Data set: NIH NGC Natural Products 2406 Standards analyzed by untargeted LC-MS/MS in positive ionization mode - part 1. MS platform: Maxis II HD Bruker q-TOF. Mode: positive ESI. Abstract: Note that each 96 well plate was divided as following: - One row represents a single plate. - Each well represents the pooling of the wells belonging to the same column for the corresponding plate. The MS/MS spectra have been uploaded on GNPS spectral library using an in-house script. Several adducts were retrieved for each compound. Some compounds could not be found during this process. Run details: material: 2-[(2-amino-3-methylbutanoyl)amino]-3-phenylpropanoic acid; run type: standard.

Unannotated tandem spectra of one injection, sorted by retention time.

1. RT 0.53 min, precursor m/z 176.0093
72.990 5
74.975 4
76.998 14
78.007 4
79.019 5
86.004 100
86.999 9
87.967 3
95.009 84
95.998 5
102.953 3
104.014 38
105.014 5
106.999 16
115.976 7
116.008 41
116.053 2
118.946 9
119.992 7
125.011 5
134.975 6
146.000 8

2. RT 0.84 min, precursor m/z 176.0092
76.998 7
81.997 8
86.004 65
86.994 21
95.009 100
95.998 9
96.008 9
97.003 4
104.012 26
107.993 5
108.973 8
116.006 43
118.992 6
146.003 4

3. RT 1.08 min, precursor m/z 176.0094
72.991 10
76.998 8
86.003 13
87.001 19
95.008 100
95.097 6
96.001 30
96.999 6
104.016 45
104.111 5
106.995 7
108.993 4
109.115 11
116.006 44
125.011 16
137.009 11
146.007 27
173.953 7

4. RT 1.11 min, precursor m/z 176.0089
86.003 23
86.993 15
89.999 4
95.009 100
95.994 10
97.997 7
101.946 3
104.013 32
116.006 15
118.991 7
125.012 13
138.976 6
146.006 14
147.054 6

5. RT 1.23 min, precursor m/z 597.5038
136.972 6
154.983 11
240.974 12
244.051 9
246.914 10
248.915 8
253.085 9
263.947 10
321.921 5
361.933 8
443.492 12
453.959 13
472.461 7
498.494 28
519.496 38
528.497 100
528.639 5
529.003 31
529.501 10
545.956 5
563.914 8
565.982 11
566.941 12
568.966 6

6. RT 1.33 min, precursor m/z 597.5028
136.973 16
139.987 9
175.990 7
248.912 12
256.959 6
266.886 6
375.216 7
376.373 12
395.485 10
451.494 8
489.480 8
507.507 14
519.458 13
519.493 13
520.009 14
520.171 5
523.725 6
525.728 5
528.498 100
529.510 16
545.961 9
565.961 14

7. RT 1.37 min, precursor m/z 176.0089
76.995 14
77.989 14
79.027 7
81.021 4
86.004 16
87.997 19
94.985 6
95.008 100
97.998 13
104.013 21
116.008 18
120.000 6
125.012 5
146.008 14

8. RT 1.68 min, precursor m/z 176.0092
76.998 23
77.989 8
79.020 5
85.934 10
86.005 6
86.986 13
87.930 3
91.978 7
95.009 100
95.047 11
95.091 9
96.002 23
100.982 14
102.954 6
104.015 22
107.002 26
107.992 5
109.004 6
116.005 35
117.007 12
118.992 6
125.014 16
134.055 5
134.978 4
146.006 16
152.989 4

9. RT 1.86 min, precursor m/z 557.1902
79.020 8
85.028 9
97.029 5
109.028 7
125.042 7
125.061 16
138.049 7
139.072 12
153.056 16
154.061 36
155.071 5
178.061 6
180.038 6
182.054 9
183.064 5
184.065 4
185.080 100
194.057 24
197.082 21
209.083 5
219.101 7
223.094 6
227.092 23
251.092 8
263.074 6
281.103 33
289.008 6
357.069 5

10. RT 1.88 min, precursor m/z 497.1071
85.029 22
98.977 11
149.018 10
153.059 7
161.013 6
185.079 21
189.008 7
194.056 7
211.146 6
214.054 7
287.014 9
287.055 55
325.005 12
338.070 27
343.012 26
347.068 29
361.021 100
362.028 7
363.059 9
377.073 40
378.996 11
379.034 89
380.039 17
403.024 9
417.053 10
419.090 7
421.027 21
422.061 6

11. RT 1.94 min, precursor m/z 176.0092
76.997 14
77.964 5
77.987 7
78.892 6
86.003 75
86.997 18
87.998 18
95.009 100
99.007 6
102.951 5
103.991 7
104.015 39
107.001 6
107.988 5
108.006 9
109.107 8
116.005 58
118.000 8
118.947 5
118.995 3
125.011 24
137.005 8
145.937 3
146.002 20

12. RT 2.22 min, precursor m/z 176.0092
72.984 6
76.997 5
77.989 4
78.976 4
82.971 6
86.003 55
86.076 5
86.982 4
86.993 5
88.881 2
95.010 100
95.035 4
95.998 5
97.994 3
102.957 6
104.014 39
107.973 3
108.998 3
116.006 27
118.945 3
118.991 3
123.011 4
125.009 16
137.004 6
146.007 23
147.004 3

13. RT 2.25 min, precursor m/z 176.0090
76.979 3
77.000 10
77.991 10
81.997 5
85.989 6
86.004 27
86.992 24
94.964 4
95.010 100
96.006 3
97.871 2
99.012 5
104.015 24
104.986 4
107.001 2
107.019 4
108.993 4
109.987 8
116.006 38
125.015 5
137.004 3
146.007 17

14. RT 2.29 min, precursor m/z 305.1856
72.081 11
91.054 9
103.056 11
118.065 18
120.078 18
121.997 8
127.009 6
128.066 22
129.066 15
131.049 9
140.996 7
143.043 5
157.019 8
160.112 100
160.920 5
161.117 8
168.954 6
186.928 5
206.119 87
207.111 8
259.179 5
273.071 8

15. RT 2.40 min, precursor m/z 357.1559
122.871 7
147.046 6
159.059 5
159.119 6
177.064 4
214.057 16
227.069 9
228.075 5
234.069 6
240.073 8
241.079 5
242.091 7
245.070 4
251.072 4
252.078 24
252.976 5
253.067 4
257.113 5
266.085 9
269.085 3
270.032 5
270.084 100
271.066 6
294.123 5
295.130 5
298.079 9
312.128 9
340.133 5

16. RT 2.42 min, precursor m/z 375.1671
147.054 4
185.063 5
214.061 8
214.099 6
224.077 6
225.066 3
227.070 7
238.102 3
241.086 4
242.093 26
252.077 17
253.084 4
254.085 2
266.091 4
268.108 5
270.085 100
271.092 15
279.106 2
284.105 4
294.124 11
298.122 3
299.128 3
312.133 15
336.328 3
340.125 24
341.146 3
357.152 4
357.187 3

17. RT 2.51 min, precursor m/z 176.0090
70.981 4
75.031 3
77.000 2
77.989 5
86.004 24
86.993 8
89.927 2
95.009 100
100.982 3
102.950 5
104.018 15
106.999 5
107.991 3
108.977 3
109.986 3
110.996 3
116.007 37
116.993 2
118.000 2
118.993 3
125.010 6
126.012 3
129.014 4
137.002 4
146.003 6
152.989 5
154.973 3

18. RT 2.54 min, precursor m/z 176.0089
76.998 8
86.002 37
86.087 3
94.979 3
95.009 100
95.998 3
98.853 2
98.945 3
104.014 45
107.001 2
107.991 3
109.988 3
116.005 25
116.996 2
125.012 3
146.010 3

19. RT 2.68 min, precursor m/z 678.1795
107.052 4
129.074 3
163.042 4
188.917 3
193.016 4
223.132 3
235.142 3
237.146 4
245.130 4
255.016 4
257.042 3
259.070 6
269.045 3
270.047 3
286.051 3
287.054 12
288.062 3
313.073 4
331.082 100
332.087 25
334.083 4
481.033 5
489.198 4
659.355 3

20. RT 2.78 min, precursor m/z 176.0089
77.000 5
77.989 5
78.901 3
79.015 3
79.073 3
86.003 37
86.993 23
95.010 100
96.011 4
104.015 37
107.004 5
107.993 6
116.006 30
116.136 3
120.969 4
125.015 4
126.021 7
134.978 3
137.004 11
146.008 14
157.068 5

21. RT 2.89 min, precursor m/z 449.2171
95.087 16
99.048 17
100.085 16
107.089 13
116.064 17
119.083 19
121.089 16
123.081 68
127.037 27
127.071 24
133.107 12
137.092 15
141.055 16
145.100 15
147.081 15
147.116 15
153.057 13
155.071 16
165.091 59
167.083 16
173.100 18
179.064 14
179.105 41
218.106 13
231.138 12
240.114 11
291.160 100
292.166 16

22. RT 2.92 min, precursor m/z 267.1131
103.052 6
120.032 10
130.066 5
156.094 11
179.057 5
179.079 6
180.088 69
181.066 11
190.130 9
191.049 8
206.087 14
207.182 7
208.077 18
235.158 9
248.931 6
249.105 100
250.004 6
250.112 9
267.114 22

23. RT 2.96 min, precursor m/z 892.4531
177.053 11
219.063 9
220.071 41
221.075 5
457.221 100
458.224 34
459.229 4

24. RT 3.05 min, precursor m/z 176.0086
76.998 11
78.990 5
86.004 19
86.992 23
87.081 3
95.008 100
95.999 11
102.955 3
104.015 26
107.002 3
107.990 5
116.007 50
125.010 9
126.008 4
137.002 8
144.029 3
146.008 7

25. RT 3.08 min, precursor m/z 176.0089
74.975 5
76.985 6
76.999 7
86.003 71
86.992 13
94.970 7
95.009 100
96.002 18
97.995 14
100.984 6
102.953 3
104.014 29
106.999 34
107.988 7
116.006 35
116.995 4
125.013 18
137.007 6
156.961 7

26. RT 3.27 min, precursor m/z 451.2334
97.063 12
105.069 14
109.062 19
113.057 8
119.088 8
121.101 10
123.081 15
133.101 18
135.081 8
140.050 8
141.055 100
145.102 8
147.116 19
149.061 15
149.099 9
153.093 9
155.069 25
161.096 24
162.100 12
170.095 11
174.105 9
189.127 11
197.081 50
203.147 9
212.017 8
239.149 8
261.148 11
291.120 13

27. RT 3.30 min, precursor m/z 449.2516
83.013 13
109.064 24
111.080 13
117.067 14
119.086 41
131.086 41
132.088 16
133.101 21
141.051 16
148.089 13
149.096 93
158.073 16
159.081 65
160.085 30
161.096 28
163.109 23
173.096 59
174.097 14
175.112 27
179.105 17
191.106 73
192.113 14
219.102 29
220.111 15
223.133 100
224.136 14
251.127 50
252.132 24

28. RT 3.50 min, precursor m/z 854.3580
128.079 2
169.116 5
203.036 5
216.038 2
225.012 3
229.050 5
231.028 100
232.032 14
233.042 13
234.047 10
258.086 3
299.090 22
309.069 12
317.104 10
318.102 4
401.163 17
411.106 3
411.143 17
412.147 5
419.173 14
436.188 2
441.148 18
442.159 3
465.240 2

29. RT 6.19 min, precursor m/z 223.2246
79.046 7
80.060 13
82.073 8
91.055 22
92.062 7
93.069 9
94.073 10
103.953 14
105.041 17
106.049 8
106.074 5
107.087 6
122.107 13
123.114 8
135.119 10
149.131 16
150.137 100
155.953 7
205.194 7
206.197 28

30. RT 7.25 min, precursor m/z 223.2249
79.055 11
80.058 10
81.064 13
82.073 5
92.060 14
93.073 18
94.075 20
95.087 7
106.049 13
107.086 50
108.090 13
119.083 10
120.064 9
121.102 6
122.104 7
149.133 17
150.137 100
154.949 7
163.154 6
164.130 9
206.198 7

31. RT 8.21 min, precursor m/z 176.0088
76.999 28
83.119 5
85.974 7
86.003 22
89.998 4
91.905 6
95.008 100
95.998 12
96.996 10
97.993 5
99.982 8
103.984 6
104.015 52
104.043 3
107.001 9
116.006 70
117.002 4
125.011 17
146.007 20

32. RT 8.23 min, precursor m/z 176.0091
77.001 22
77.973 9
77.989 23
78.994 6
86.004 45
86.993 26
88.002 13
94.975 3
95.009 100
96.010 7
97.004 5
98.082 4
98.983 5
104.013 29
106.050 8
107.001 18
108.007 7
108.990 7
109.982 6
116.005 72
137.004 6
146.009 18

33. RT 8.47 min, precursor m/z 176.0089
77.000 8
77.988 5
85.959 5
86.004 53
86.995 5
92.987 5
95.009 100
96.008 6
98.000 6
102.947 5
104.013 37
116.006 35
117.004 5
146.008 12
